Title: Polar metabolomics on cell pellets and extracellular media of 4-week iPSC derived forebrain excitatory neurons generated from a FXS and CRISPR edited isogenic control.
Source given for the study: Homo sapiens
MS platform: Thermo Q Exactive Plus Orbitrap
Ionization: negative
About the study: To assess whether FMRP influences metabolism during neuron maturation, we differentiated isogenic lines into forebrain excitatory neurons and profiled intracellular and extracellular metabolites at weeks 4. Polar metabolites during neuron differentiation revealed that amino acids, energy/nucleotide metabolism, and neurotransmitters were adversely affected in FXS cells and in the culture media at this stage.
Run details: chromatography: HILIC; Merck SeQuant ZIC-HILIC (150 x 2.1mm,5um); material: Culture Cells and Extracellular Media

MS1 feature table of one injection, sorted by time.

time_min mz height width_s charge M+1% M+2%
9.11 234.100 2.8e5 3 - - -
9.11 246.100 2.8e5 3 - - -
9.11 178.073 2.8e5 12 - - -
9.11 197.083 2.8e5 22 - - -
9.11 180.041 2.8e5 14 - - -
9.11 223.074 2.7e5 7 1 4 -
9.11 135.038 2.7e5 14 - - -
9.11 174.041 2.7e5 12 - - -
9.11 149.082 2.6e5 13 - - -
9.11 269.116 2.6e5 3 1 8 -
9.11 123.067 2.6e5 10 - - -
9.11 259.095 2.5e5 6 - - -
9.11 266.116 2.4e5 3 1 4 10
9.11 149.071 2.4e5 7 - - -
9.11 131.043 2.4e5 10 - - -
9.11 231.100 2.4e5 3 - - -
9.11 187.081 2.4e5 13 - - -
9.11 181.051 2.4e5 14 - - -
9.11 252.101 2.2e5 13 - - -
9.11 222.078 2.2e5 6 - - -
9.11 170.072 2.2e5 14 - - -
9.11 197.058 2.2e5 14 - - -
9.11 242.068 2.1e5 3 - - -
9.11 248.079 2.1e5 5 - - -
9.11 257.080 2.1e5 4 - - -
9.11 282.111 2.1e5 3 1 8 13
9.11 151.070 2.1e5 11 - - -
9.11 174.030 2.0e5 14 - - -
9.11 221.068 1.9e5 3 - - -
9.11 281.116 1.9e5 3 - - -
9.11 249.090 1.9e5 3 - - -
9.11 148.070 1.9e5 10 - - -
9.11 231.089 1.9e5 3 - - -
9.11 270.111 1.9e5 3 - - -
9.11 131.060 1.9e5 14 - - -
9.11 258.100 1.9e5 3 - - -
9.11 165.066 1.9e5 12 - - -
9.11 139.061 1.9e5 10 - - -
9.11 278.116 1.9e5 6 1 9 -
9.11 179.093 1.9e5 9 - - -
9.11 238.073 1.9e5 4 - - -
9.11 283.095 1.8e5 4 - - -
9.11 167.045 1.8e5 16 - - -
9.11 226.110 1.8e5 6 - - -
9.11 124.059 1.8e5 10 - - -
9.11 285.111 1.8e5 3 - - -
9.11 250.085 1.8e5 3 - - -
9.11 134.054 1.8e5 16 - - -
9.11 211.062 1.7e5 10 - - -
9.11 244.120 1.7e5 6 - - -
9.11 235.074 1.7e5 3 - - -
9.11 238.085 1.7e5 6 - - -
9.11 253.121 1.7e5 3 - - -
9.11 226.085 1.6e5 4 - - -
9.11 229.073 1.6e5 3 - - -
9.11 171.030 1.6e5 13 - - -
9.11 268.096 1.6e5 6 - - -
9.11 273.111 1.5e5 10 - - -
9.11 271.095 1.5e5 9 - - -
9.11 256.121 1.5e5 4 - - -
9.11 260.116 1.5e5 7 - - -
9.11 224.058 1.5e5 3 - - -
9.11 256.084 1.5e5 6 - - -
9.11 227.094 1.5e5 3 - - -
9.11 245.079 1.5e5 3 - - -
9.11 294.111 1.5e5 6 - - -
9.11 239.069 1.5e5 9 - - -
9.11 296.127 1.4e5 7 - - -
9.11 192.041 1.4e5 19 - - -
9.11 176.093 1.4e5 6 - - -
9.11 298.106 1.4e5 4 - - -
9.11 262.095 1.4e5 6 - - -
9.11 199.098 1.4e5 13 - - -
9.11 207.052 1.4e5 12 - - -
9.11 233.104 1.3e5 9 - - -
9.11 269.080 1.3e5 4 - - -
9.11 215.105 1.3e5 11 - - -
9.11 254.080 1.3e5 4 - - -
9.11 252.090 1.3e5 6 1 15 14
9.11 238.110 1.3e5 7 - - -
9.11 245.116 1.2e5 9 - - -
9.11 261.111 1.2e5 6 - - -
9.11 256.095 1.2e5 9 - - -
9.11 208.072 1.2e5 22 - - -
9.11 280.096 1.2e5 6 - - -
9.11 287.127 1.2e5 4 - - -
9.11 223.083 1.1e5 6 - - -
9.11 232.120 1.1e5 4 - - -
9.11 240.100 1.1e5 9 - - -
9.11 276.101 1.1e5 4 - - -
9.11 242.080 1.1e5 4 - - -
9.11 224.069 1.1e5 4 - - -
9.11 286.106 1.1e5 4 - - -
9.11 251.069 1.1e5 4 - - -
9.11 274.095 1.0e5 4 - - -
9.11 233.068 1.0e5 7 - - -
9.11 297.111 9.9e4 4 - - -
9.11 243.064 9.9e4 4 - - -
9.11 248.115 9.8e4 7 - - -
9.11 308.127 9.8e4 8 - - -
9.11 299.090 9.6e4 4 - - -
9.11 254.116 9.6e4 7 - - -
9.11 306.111 9.5e4 7 1 12 -
9.11 241.073 9.5e4 4 - - -
9.11 324.122 9.4e4 4 - - -
9.11 229.109 9.3e4 10 - - -
9.11 272.116 9.3e4 7 - - -
9.11 236.094 9.1e4 8 1 21 106
9.16 87.044 6.1e5 372 - - -
9.16 121.028 4.2e5 9 - - -
9.16 103.002 3.8e5 7 - - -
9.16 278.013 9.8e4 7 - - -
9.18 370.087 1.7e5 8 1 8 -
9.18 392.998 9.4e4 6 - - -
9.20 72.992 3.8e5 12 - - -
9.20 215.017 2.1e5 33 - - -
9.20 154.995 2.1e5 14 - - -
9.20 406.043 1.3e5 10 1 26 -
9.20 406.903 8.6e4 8 - - -
9.23 117.019 4.7e5 6 - - -
9.23 94.003 4.4e5 6 - - -
9.23 147.030 4.3e5 4 - - -
9.23 384.061 3.1e5 9 1 8 -
9.23 84.019 1.3e5 6 - - -
9.23 119.034 1.3e5 26 - - -
9.23 215.093 1.3e5 4 - - -
9.23 392.132 1.3e5 9 1 22 -
9.23 193.015 1.0e5 7 - - -
9.23 164.057 1.0e5 6 - - -
9.23 110.071 8.7e4 6 - - -
9.23 199.098 8.7e4 7 - - -
9.25 128.071 1.3e5 69 - - -
9.25 138.019 7.8e4 103 - - -
9.28 239.017 3.6e5 10 - - -
9.28 71.012 3.0e5 12 - - -
9.28 73.028 2.5e5 23 - - -
9.28 193.023 1.6e5 7 - - -
9.28 192.949 1.4e5 13 - - -
9.28 147.030 1.2e5 16 - - -
9.28 144.066 1.1e5 204 - - -
9.28 452.964 8.8e4 27 - - -
9.30 193.025 5.1e5 10 - - -
9.30 247.031 1.2e5 10 - - -
9.32 87.007 3.1e5 17 - - -
9.32 193.018 2.2e5 4 - - -
9.32 296.013 1.8e5 28 - - -
9.32 193.061 1.1e5 6 - - -
9.35 103.998 1.2e5 113 - - -
9.35 219.031 1.1e5 20 - - -
9.35 857.084 9.3e4 17 - - -
9.37 374.987 6.3e5 27 - - -
9.37 75.007 4.5e5 7 - - -
9.37 604.094 2.6e5 18 1 55 -
9.37 373.991 1.8e5 27 - - -
9.37 835.093 9.3e4 17 - - -
9.38 413.075 1.1e5 17 - - -
9.40 157.013 5.1e5 24 - - -
9.40 425.035 3.3e5 23 - - -
9.40 95.013 2.1e5 27 - - -
9.40 99.008 1.6e5 32 - - -
9.40 842.115 1.1e5 16 - - -
9.42 129.018 1.8e5 33 - - -
9.42 626.090 1.6e5 20 1 30 6
9.42 641.060 1.4e5 21 1 20 -
9.42 819.117 1.1e5 16 - - -
9.42 164.115 8.2e4 317 - - -
9.42 136.990 7.6e4 62 - - -
9.44 143.107 4.6e5 180 - - -
9.44 75.007 4.5e5 7 - - -
9.44 71.012 3.6e5 13 - - -
9.44 841.111 3.1e5 20 - - -
9.44 114.027 2.6e5 24 - - -
9.44 193.016 2.4e5 10 - - -
9.44 114.018 2.1e5 13 - - -
9.44 429.034 2.0e5 18 - - -
9.44 193.049 1.5e5 24 - - -
9.44 115.014 1.2e5 7 - - -
9.44 375.987 9.7e4 26 - - -
9.44 176.057 9.3e4 6 - - -
9.44 174.078 9.0e4 9 - - -
9.44 158.035 8.8e4 7 - - -
9.44 177.041 8.4e4 7 - - -
9.47 136.051 7.2e5 7 - - -
9.47 122.035 6.8e5 9 - - -
9.47 193.042 5.5e5 22 - - -
9.47 82.040 5.1e5 37 - - -
9.47 105.045 4.8e5 7 - - -
9.47 73.028 2.8e5 23 - - -
9.47 94.003 2.2e5 6 - - -
9.47 193.047 2.1e5 24 - - -
9.47 619.068 1.4e5 20 - - -
9.47 117.020 1.3e5 6 - - -
9.47 411.024 9.9e4 12 1 12 -
9.47 196.042 9.7e4 22 - - -
9.47 169.051 9.1e4 6 - - -
9.47 176.046 8.3e4 6 - - -
9.49 163.024 6.5e5 26 - - -
9.49 72.992 6.3e5 4 - - -
9.49 397.069 4.2e5 19 - - -
9.49 192.947 1.5e5 13 - - -
9.49 395.037 7.8e4 19 - - -
9.52 85.028 6.5e5 29 - - -
9.52 388.082 4.5e5 20 1 23 -
9.52 176.027 1.4e5 24 - - -
9.52 193.062 1.3e5 9 - - -
9.52 193.006 1.1e5 6 - - -
9.52 505.212 9.1e4 23 1 24 -
9.54 193.053 1.8e5 16 - - -
9.56 74.023 4.3e5 114 - - -
9.56 193.028 4.1e5 7 - - -
9.56 75.007 3.9e5 183 - - -
9.56 101.060 2.9e5 82 - - -
9.56 134.017 8.7e4 33 - - -
9.56 314.958 7.8e4 9 - - -
9.57 381.085 1.4e5 9 1 14 -
9.59 296.045 1.5e5 14 - - -
9.59 291.013 1.5e5 10 - - -
9.59 529.020 1.3e5 9 1 14 -
9.59 229.084 9.4e4 4 - - -
9.59 332.969 8.8e4 7 - - -
9.59 490.179 1.3e5 9 1 21 -
9.61 312.995 5.0e5 10 1 8 1
9.61 115.003 2.2e5 39 - - -
9.64 78.958 5.7e5 9 - - -
9.66 169.051 9.9e4 13 - - -
9.66 117.020 9.6e4 7 - - -
9.66 214.934 8.3e4 10 - - -
9.68 165.019 1.1e5 65 - - -
9.78 104.034 9.6e4 51 - - -
9.80 114.018 1.5e5 23 - - -
9.80 135.029 9.9e4 14 - - -
9.80 143.035 7.9e4 13 - - -
9.83 194.946 1.3e5 30 - - -
9.83 136.949 1.3e5 54 - - -
9.83 152.985 9.4e4 14 - - -
9.83 203.057 8.0e4 25 - - -
9.85 174.946 3.0e5 43 - - -
9.88 118.950 1.2e5 56 - - -
9.88 241.980 1.1e5 10 - - -
9.88 165.077 1.1e5 39 - - -
9.88 238.910 9.9e4 45 - - -
9.88 234.914 9.1e4 25 - - -
9.88 76.003 8.8e4 7 - - -
9.90 131.035 6.5e5 9 1 7 -
9.90 216.928 2.6e5 45 - - -
9.90 119.024 2.2e5 24 - - -
9.90 201.078 1.8e5 12 - - -
9.90 183.067 1.3e5 29 - - -
9.90 176.935 1.1e5 35 - - -
9.90 155.035 1.0e5 12 - - -
9.92 158.943 1.6e5 56 - - -
9.92 252.925 1.4e5 23 - - -
9.95 281.108 5.2e5 29 1 18 -
9.95 263.098 4.5e5 29 1 19 -
9.95 136.961 1.1e5 54 - - -
10.00 254.914 8.9e4 29 - - -
10.02 131.035 5.5e5 6 - - -
10.02 74.992 1.6e5 6 - - -
10.02 135.030 1.0e5 7 - - -
10.02 76.003 1.0e5 6 - - -
10.02 251.097 8.7e4 32 - - -
10.07 224.916 1.0e5 51 - - -
10.12 232.925 1.7e5 49 - - -
10.12 260.893 9.8e4 42 - - -
10.19 105.045 7.2e5 49 - - -
10.19 130.040 7.1e5 13 - - -
10.19 108.019 5.7e5 6 - - -
10.19 98.023 5.4e5 194 - - -
10.19 107.024 5.2e5 6 - - -
10.19 93.008 4.6e5 6 - - -
10.19 189.078 4.2e5 9 - - -
10.19 149.046 4.0e5 7 - - -
10.19 187.062 3.8e5 6 - - -
10.19 146.035 3.2e5 6 - - -
10.19 173.046 2.8e5 7 - - -
10.19 94.003 2.4e5 6 - - -
10.19 214.073 2.3e5 7 - - -
10.19 190.073 2.2e5 7 - - -
10.19 158.046 2.1e5 6 - - -
10.19 117.020 2.1e5 6 - - -
10.19 114.018 2.0e5 13 - - -
10.19 120.019 2.0e5 6 - - -
10.19 134.071 2.0e5 10 - - -
10.19 228.089 1.9e5 4 1 3 -
10.19 213.089 1.9e5 6 - - -
10.19 178.061 1.8e5 6 - - -
10.19 174.066 1.8e5 6 - - -
10.19 203.093 1.7e5 6 - - -
10.19 205.073 1.7e5 6 - - -
10.19 188.057 1.7e5 7 - - -
10.19 135.067 1.7e5 6 - - -
10.19 225.089 1.7e5 4 - - -
10.19 200.057 1.6e5 6 - - -
10.19 135.030 1.6e5 7 - - -
10.19 108.038 1.6e5 7 - - -
10.19 160.062 1.5e5 6 - - -
10.19 89.013 1.4e5 6 - - -
10.19 156.056 1.4e5 10 - - -
10.19 147.030 1.4e5 6 - - -
10.19 104.024 1.4e5 6 - - -
10.19 174.078 1.3e5 16 - - -
10.19 221.104 1.3e5 52 - - -
10.19 158.071 1.3e5 9 - - -
10.19 159.030 1.3e5 9 - - -
10.19 212.094 1.3e5 6 - - -
10.19 176.941 1.3e5 51 - - -
10.19 76.003 1.2e5 6 - - -
10.19 230.104 1.2e5 4 - - -
10.19 162.078 1.2e5 7 - - -
10.19 199.062 1.2e5 7 - - -
10.19 169.051 1.2e5 9 - - -
10.19 143.035 1.2e5 6 - - -
10.19 158.035 1.2e5 10 - - -
10.19 177.041 1.1e5 9 - - -
10.19 137.046 1.1e5 6 - - -
10.19 188.093 1.1e5 6 - - -
10.19 182.046 1.1e5 6 - - -
10.19 135.019 1.0e5 9 - - -
10.19 243.100 1.0e5 4 - - -
10.19 203.057 1.0e5 7 - - -
10.19 241.084 1.0e5 4 - - -
10.19 255.100 9.8e4 4 - - -
10.19 117.045 9.7e4 9 - - -
10.19 147.055 9.6e4 19 - - -
10.19 180.077 9.5e4 15 - - -
10.19 237.089 9.5e4 4 - - -
10.19 239.105 9.1e4 4 - - -
10.19 79.029 9.1e4 6 - - -
10.19 141.030 9.0e4 9 - - -
10.19 93.045 8.9e4 43 - - -
10.19 218.068 8.7e4 20 - - -
10.19 229.084 8.6e4 4 - - -
10.19 115.014 8.6e4 6 - - -
10.19 213.078 8.4e4 17 - - -
10.19 189.041 8.4e4 6 - - -
10.19 176.057 8.3e4 9 - - -
10.19 240.089 8.2e4 4 - - -
10.19 148.062 8.2e4 7 - - -
10.19 230.068 8.1e4 3 - - -
10.19 232.084 8.1e4 4 - - -
10.19 190.062 8.1e4 16 - - -
10.19 197.083 7.7e4 6 - - -
10.21 199.969 7.1e5 12 - - -
10.24 91.029 7.1e5 7 - - -
10.24 131.035 4.9e5 7 - - -
10.26 219.562 2.5e5 12 - - -
10.29 174.954 1.0e5 52 - - -
10.33 154.946 3.9e5 52 - - -
10.33 180.957 1.0e5 54 - - -
10.36 217.073 7.7e4 10 - - -
10.38 162.959 1.8e5 55 - - -
10.38 173.957 1.4e5 54 - - -
10.41 135.019 9.5e4 6 - - -
10.41 203.057 8.5e4 6 - - -
10.41 132.019 8.2e4 6 - - -
10.43 208.934 1.2e5 54 - - -
10.43 321.131 8.4e4 13 - - -
10.48 116.927 7.9e4 67 - - -
10.50 170.996 2.1e5 94 - - -
10.50 194.905 9.2e4 54 - - -
10.53 131.035 4.8e5 6 - - -
10.53 374.950 1.2e5 12 1 6 -
10.53 210.078 9.1e4 7 - - -
10.53 183.067 8.6e4 6 - - -
10.53 174.066 8.0e4 6 - - -
10.53 213.089 7.9e4 6 - - -
10.53 89.013 7.7e4 6 - - -
10.55 276.973 3.1e5 13 - - -
10.55 298.955 1.3e5 12 1 4 -
10.58 175.024 1.6e5 15 - - -
10.58 210.972 7.8e4 12 - - -
10.60 88.987 4.9e5 12 - - -
10.60 288.950 2.0e5 9 - - -
10.63 410.946 3.4e5 10 1 14 -
10.65 191.019 5.2e5 16 - - -
10.65 131.035 3.2e5 6 - - -
10.65 216.918 1.2e5 7 - - -
10.65 236.980 1.1e5 13 1 5 -
10.65 238.901 8.6e4 6 - - -
10.65 510.990 3.3e5 4 1 14 6
10.65 348.903 8.4e4 4 - - -
10.67 118.941 4.8e5 7 - - -
10.67 158.934 1.6e5 9 - - -
10.67 374.940 1.6e5 9 1 5 -
10.67 270.926 1.4e5 5 - - -
10.67 79.956 1.1e5 6 - - -
10.70 138.970 5.4e5 19 - - -
10.72 131.035 6.4e5 9 - - -
10.72 136.050 4.8e5 7 - - -
10.72 150.066 3.7e5 26 - - -
10.72 107.024 3.4e5 7 - - -
10.72 108.019 3.1e5 7 - - -
10.72 186.078 2.8e5 23 - - -
10.72 210.078 1.3e5 23 - - -
10.72 188.057 1.2e5 13 - - -
10.72 120.019 1.1e5 13 - - -
10.72 135.030 9.2e4 6 - - -
10.72 108.038 9.1e4 25 - - -
10.72 140.045 9.0e4 9 - - -
10.72 162.078 8.9e4 12 - - -
